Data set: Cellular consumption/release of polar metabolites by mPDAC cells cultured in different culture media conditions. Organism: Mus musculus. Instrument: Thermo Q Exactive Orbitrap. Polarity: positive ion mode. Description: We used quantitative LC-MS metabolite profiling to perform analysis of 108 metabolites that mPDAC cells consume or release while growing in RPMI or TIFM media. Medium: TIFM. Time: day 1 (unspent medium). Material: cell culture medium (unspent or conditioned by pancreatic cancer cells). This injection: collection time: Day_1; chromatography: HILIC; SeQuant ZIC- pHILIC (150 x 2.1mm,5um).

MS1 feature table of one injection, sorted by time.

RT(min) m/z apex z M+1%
1.96 786.601 9.3e5 1 59
1.96 79.289 7.6e5 - -
1.96 526.433 5.2e5 - -
1.96 724.512 4.7e5 - -
1.96 439.421 4.4e5 - -
1.96 504.382 4.4e5 - -
1.96 357.301 4.0e5 - -
1.96 256.781 3.9e5 - -
1.96 245.196 3.6e5 - -
1.96 128.710 3.1e5 - -
1.96 158.611 3.0e5 - -
1.96 88.855 2.6e5 - -
1.96 138.061 2.6e5 - -
1.98 79.398 8.7e5 - -
1.98 734.570 7.4e5 - -
1.98 718.565 7.3e5 - -
1.98 335.036 5.6e5 - -
1.98 341.306 5.1e5 - -
1.98 350.413 4.1e5 - -
1.98 341.051 3.6e5 - -
1.98 79.510 3.5e5 - -
1.98 152.945 3.4e5 - -
1.98 165.626 3.2e5 - -
1.98 407.431 3.2e5 - -
1.98 121.901 2.5e5 - -
2.00 76.174 8.9e5 - -
2.00 453.289 6.4e5 - -
2.00 728.586 6.4e5 - -
2.00 424.004 5.4e5 - -
2.00 662.517 5.3e5 - -
2.00 650.541 5.0e5 - -
2.00 395.278 4.9e5 - -
2.00 648.466 4.8e5 - -
2.00 701.561 4.0e5 - -
2.00 192.272 3.9e5 - -
2.00 163.076 3.7e5 - -
2.00 769.506 3.6e5 - -
2.00 79.622 3.4e5 - -
2.00 74.234 3.1e5 - -
2.00 421.409 3.0e5 - -
